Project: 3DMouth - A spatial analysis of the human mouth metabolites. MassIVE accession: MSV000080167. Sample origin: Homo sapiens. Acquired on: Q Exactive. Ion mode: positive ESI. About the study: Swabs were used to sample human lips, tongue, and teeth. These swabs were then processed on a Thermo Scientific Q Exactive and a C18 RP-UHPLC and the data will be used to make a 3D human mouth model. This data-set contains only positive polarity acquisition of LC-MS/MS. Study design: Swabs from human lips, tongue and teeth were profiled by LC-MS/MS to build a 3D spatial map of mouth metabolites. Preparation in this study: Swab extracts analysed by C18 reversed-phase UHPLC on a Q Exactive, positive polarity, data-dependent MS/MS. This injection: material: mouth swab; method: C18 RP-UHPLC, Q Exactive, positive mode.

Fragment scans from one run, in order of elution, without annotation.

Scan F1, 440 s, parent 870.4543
strong (>30%): 103.076 155.070 297.046
medium (5-30%): 89.060 111.044 147.101 156.074 173.081 208.102 217.107 283.030 285.009 298.046 299.043

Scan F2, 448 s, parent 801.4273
strong (>30%): 801.427
medium (5-30%): 103.076
weak (<5%): 87.044 95.016 104.079 111.044 133.088 147.047 147.101 155.070 173.083 217.108 281.252 359.028

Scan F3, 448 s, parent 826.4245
strong (>30%): 103.076 297.046
medium (5-30%): 89.060 133.086 147.047 147.101 155.070 283.030 285.009 298.046 299.042 301.040
weak (<5%): 104.079 193.097

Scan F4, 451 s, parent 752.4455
strong (>30%): 103.076 239.095
medium (5-30%): 89.060 115.075 133.086 147.047 147.101 207.087 221.084 240.095 752.445
weak (<5%): 104.079 159.101 191.073

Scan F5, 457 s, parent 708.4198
strong (>30%): 103.076
medium (5-30%): 89.060 133.086 147.047 147.101 191.073 207.087 221.084 239.095 240.095 251.113 708.419
weak (<5%): 104.079 115.075

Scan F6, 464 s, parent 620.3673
strong (>30%): 103.076
medium (5-30%): 89.060 147.047 147.101 181.071 191.073 207.087 239.095 240.095 251.113 620.367
weak (<5%): 104.079 159.101 221.084

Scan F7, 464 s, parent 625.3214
strong (>30%): 625.322
medium (5-30%): 103.076
weak (<5%): 89.060 91.058 95.016 104.079 133.086 145.068 147.047 147.101 225.042 285.010 359.029 371.066

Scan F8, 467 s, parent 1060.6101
strong (>30%): 103.076
medium (5-30%): 147.047 147.101 181.071 207.087 225.043 251.113
weak (<5%): 89.060 104.079 115.077 167.055 191.073

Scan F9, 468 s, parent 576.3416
strong (>30%): 103.076
medium (5-30%): 104.079 147.101 181.071 207.087 239.095 251.113
weak (<5%): 89.060 147.047 191.073 221.084 240.096 263.112 576.340

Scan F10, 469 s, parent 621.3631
strong (>30%): 103.076 239.095 301.059
medium (5-30%): 89.060 104.079 133.086 147.047 147.101 240.095 241.096 299.062 300.062 302.059 309.278

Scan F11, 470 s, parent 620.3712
strong (>30%): 103.076 239.095 299.061 300.062 301.059
medium (5-30%): 89.060 91.058 104.079 133.086 147.047 147.101 221.084 240.095 309.278

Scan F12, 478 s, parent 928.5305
strong (>30%): 103.076
medium (5-30%): 104.079 147.101 181.071 207.087 225.043 251.112
weak (<5%): 147.047

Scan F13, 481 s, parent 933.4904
strong (>30%): 103.076 933.487
medium (5-30%): 89.060 95.016 104.079 133.088 147.047 147.102 212.051 225.046
weak (<5%): 87.045 117.092 155.070 285.014

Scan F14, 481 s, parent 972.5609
strong (>30%): 103.076
medium (5-30%): 147.047 147.101 225.043 311.098
weak (<5%): 89.060 91.058 95.016 104.080 181.074 207.090 227.021 251.113

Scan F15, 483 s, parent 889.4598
strong (>30%): 103.076 889.460
medium (5-30%): 89.060 95.016 133.086 147.049 147.101 155.072 212.051
weak (<5%): 87.045 104.079 225.047

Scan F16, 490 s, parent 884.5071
strong (>30%): 103.076
medium (5-30%): 89.060 104.080 147.047 147.101 225.043 311.098
weak (<5%): 91.058 95.016 181.071 207.086 227.025

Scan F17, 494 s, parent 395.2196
strong (>30%): 116.973 173.011 174.990 177.008 189.006 331.177 349.188 367.199
medium (5-30%): 116.986 158.995 203.021 313.167 333.173 351.184

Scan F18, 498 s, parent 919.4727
strong (>30%): 103.076 919.472
medium (5-30%): 89.060 95.016 104.079 133.086 147.047 147.101
weak (<5%): 87.045 91.058 117.091 155.070 225.042 299.062

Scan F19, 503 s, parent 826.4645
strong (>30%): 103.076 225.043
medium (5-30%): 89.060 133.086 147.047 147.101 226.043 227.021 237.079
weak (<5%): 87.044 91.058 104.079 115.075 191.073

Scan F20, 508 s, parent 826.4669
strong (>30%): 103.076 225.043
medium (5-30%): 89.060 91.058 104.079 133.086 147.047 147.101 226.043 237.079
weak (<5%): 87.044 95.016 191.073 227.021

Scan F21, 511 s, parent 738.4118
strong (>30%): 103.076
medium (5-30%): 89.060 147.047 147.101 225.043 237.079 738.412
weak (<5%): 104.079 115.075 133.086 191.073 226.043 227.022 255.090

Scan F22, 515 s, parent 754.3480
strong (>30%): 91.058 103.076 285.009 355.069 356.070
medium (5-30%): 89.060 133.086 147.101 268.978 286.009 303.020 309.278 357.067 373.080

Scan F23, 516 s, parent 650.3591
strong (>30%): 103.076
medium (5-30%): 104.079 147.101 207.086 225.043 237.079 255.089
weak (<5%): 89.060 91.058 147.047 181.071 226.043 251.113 281.105

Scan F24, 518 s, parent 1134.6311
strong (>30%): 103.076
medium (5-30%): 147.047 147.101 207.087 237.079 299.061
weak (<5%): 87.045 89.060 95.016 104.079 115.077 181.071 225.043 251.112

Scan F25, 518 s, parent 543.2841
strong (>30%): 103.076 237.079
medium (5-30%): 147.101 223.063 225.043 238.080 249.079
weak (<5%): 89.060 95.016 104.079 147.047 255.090 281.105 299.061

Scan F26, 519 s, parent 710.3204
strong (>30%): 91.058 103.076 285.009 355.069 356.070
medium (5-30%): 89.060 147.101 268.978 286.009 303.020 309.278 310.281 357.067 373.080

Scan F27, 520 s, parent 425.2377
strong (>30%): 103.076
medium (5-30%): 147.101 163.060 167.055 181.071 207.086
weak (<5%): 104.080 147.049 169.035 225.043

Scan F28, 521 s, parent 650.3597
strong (>30%): 103.076
medium (5-30%): 104.079 147.101 207.087 225.043 237.079 255.090 281.105
weak (<5%): 89.060 181.071 226.043 238.079 249.079 251.112

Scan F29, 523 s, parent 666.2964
strong (>30%): 91.058 103.076 285.009 309.278 355.070 356.070
medium (5-30%): 89.060 147.101 268.978 286.010 303.020 310.282 357.068 373.080

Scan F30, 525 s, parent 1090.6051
strong (>30%): 103.076
medium (5-30%): 147.101 237.083 299.061
weak (<5%): 89.060 95.016 104.080 147.049 167.058 181.071 207.090 225.043 300.062

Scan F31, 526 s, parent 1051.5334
strong (>30%): 103.076 1051.532
medium (5-30%): 89.061 95.016 104.079 147.047 147.101
weak (<5%): 87.045 91.059 133.088 225.047

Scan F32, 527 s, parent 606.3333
strong (>30%): 103.076 147.101
medium (5-30%): 89.060 91.058 104.079 181.074 207.087 225.043 237.079 255.090 281.105 309.278
weak (<5%): 355.070 356.070

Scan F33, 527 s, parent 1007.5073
strong (>30%): 103.076 1007.506
medium (5-30%): 89.060 95.016 104.079 147.049 147.101
weak (<5%): 87.045 117.093 133.086 195.053 225.042

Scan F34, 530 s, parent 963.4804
strong (>30%): 103.076 963.480
medium (5-30%): 89.060 95.016 104.079 147.047 147.101
weak (<5%): 87.045 133.086 225.043 299.063

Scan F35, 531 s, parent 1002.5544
strong (>30%): 103.076
medium (5-30%): 147.047 147.101 299.061
weak (<5%): 89.060 104.079 167.055 181.071 207.086 225.043 237.079

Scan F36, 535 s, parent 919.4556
strong (>30%): 103.076 919.454
medium (5-30%): 89.060 95.016 104.079 133.086 147.047 147.101 225.043
weak (<5%): 87.045 91.058 191.074 195.050 299.060

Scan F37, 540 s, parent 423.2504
strong (>30%): 103.076 173.011 174.990 177.008 189.006 203.021 341.198 359.209 361.205 377.219
medium (5-30%): 116.972 158.995 187.029 360.212

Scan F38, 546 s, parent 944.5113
strong (>30%): 103.076
medium (5-30%): 89.060 104.079 133.086 147.047 147.101 149.045 167.055 299.061 300.062
weak (<5%): 87.045 115.075 117.091 225.043

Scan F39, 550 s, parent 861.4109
strong (>30%): 103.076 861.413
medium (5-30%): 89.060 147.047 147.101 579.335
weak (<5%): 87.044 91.058 95.016 104.079 133.086 225.042 299.061 580.339

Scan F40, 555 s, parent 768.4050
strong (>30%): 103.076
medium (5-30%): 104.079 147.047 147.101 149.045 167.055 225.042 237.079 299.061
weak (<5%): 89.060 191.073 207.086 300.062 311.097

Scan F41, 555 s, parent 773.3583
strong (>30%): 103.076 773.360
medium (5-30%): 147.101
weak (<5%): 87.044 89.060 91.058 95.016 104.079 133.086 147.047 167.055 225.042 299.060 491.282

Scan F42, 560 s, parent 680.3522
strong (>30%): 103.076 147.101
medium (5-30%): 104.079 167.055 207.086 225.043 237.079 299.061 311.097
weak (<5%): 181.071 255.089 281.105

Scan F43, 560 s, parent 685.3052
strong (>30%): 685.307
medium (5-30%): 103.076
weak (<5%): 89.060 91.058 95.016 104.079 133.086 147.047 147.101 225.042 285.009 309.278 403.230 404.235

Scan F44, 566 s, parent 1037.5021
strong (>30%): 103.076 1037.499
medium (5-30%): 89.060 95.016 104.079 147.047 147.101 225.042
weak (<5%): 87.045 91.058 133.086 299.063

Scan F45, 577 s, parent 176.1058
strong (>30%): 82.053 134.071 135.079 176.106
medium (5-30%): 93.045 94.053 95.061 108.068 122.071 135.067 136.074 136.086 137.082 161.082

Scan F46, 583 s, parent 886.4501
strong (>30%): 103.076
medium (5-30%): 89.060 147.047 147.101 167.055 191.073 237.079 239.095 299.061
weak (<5%): 87.045 91.058 95.016 104.079 225.042

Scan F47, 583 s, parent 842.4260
strong (>30%): 103.076
medium (5-30%): 89.060 147.047 147.101 167.055 237.079 239.095 299.061
weak (<5%): 87.045 91.058 95.016 104.079 191.073 225.043

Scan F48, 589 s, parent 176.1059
strong (>30%): 82.053 134.071 135.079 176.106
medium (5-30%): 93.045 94.053 95.061 108.068 120.056 122.071 136.086 153.089 161.082
weak (<5%): 136.074

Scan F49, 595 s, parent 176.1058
strong (>30%): 82.053 134.071 135.079 176.106
medium (5-30%): 93.045 94.053 95.061 108.069 120.056 122.071 136.074 136.086 153.090 161.082

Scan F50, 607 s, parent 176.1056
strong (>30%): 82.053 134.071 135.079 176.106
medium (5-30%): 93.045 94.053 95.061 108.068 120.056 122.071 136.086 153.089 161.082
weak (<5%): 136.074

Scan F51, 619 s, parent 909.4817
strong (>30%): 103.076
medium (5-30%): 89.060 95.016 104.080 147.047 147.101
weak (<5%): 87.045 91.058 133.088 225.047 299.067

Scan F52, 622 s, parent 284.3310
strong (>30%): 186.225
medium (5-30%): 99.082 102.130 136.089 172.209 187.228 202.112 233.904 243.138 261.895
weak (<5%): 149.083 200.240

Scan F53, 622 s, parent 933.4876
strong (>30%): 103.076
medium (5-30%): 89.060 95.017 133.086 147.047 147.101 225.046 270.315
weak (<5%): 87.045 91.058 104.079 299.066

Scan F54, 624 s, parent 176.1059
strong (>30%): 82.053 134.071 135.079 176.106
medium (5-30%): 93.045 94.053 95.061 108.068 120.056 122.071 136.074 136.086 153.090 161.082

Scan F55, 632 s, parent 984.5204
strong (>30%): 103.076
medium (5-30%): 89.060 95.016 147.047 147.101 225.042 299.061 309.278
weak (<5%): 87.045 104.080 133.086 447.354

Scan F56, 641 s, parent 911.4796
strong (>30%): 103.076
medium (5-30%): 89.061 95.017 133.088 147.047 147.101 225.043
weak (<5%): 87.045 91.058 104.080 167.058 299.067

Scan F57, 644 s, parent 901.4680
strong (>30%): 103.076
medium (5-30%): 89.060 95.016 104.079 147.047 147.101 225.046 299.066
weak (<5%): 87.045 91.059 133.087 237.082 285.014

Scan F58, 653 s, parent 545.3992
strong (>30%): 200.237 270.315
medium (5-30%): 201.241 271.318

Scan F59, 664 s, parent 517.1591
strong (>30%): 251.084 517.158
medium (5-30%): 163.030 232.931 252.084 255.057 273.068 343.327 361.122
weak (<5%): 95.063 205.114 208.057 282.326 428.288

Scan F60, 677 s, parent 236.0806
strong (>30%): 213.922
medium (5-30%): 111.046 113.965 155.070 163.030 169.933 173.083 183.912 201.923 203.938 214.926 219.933 231.933 236.080
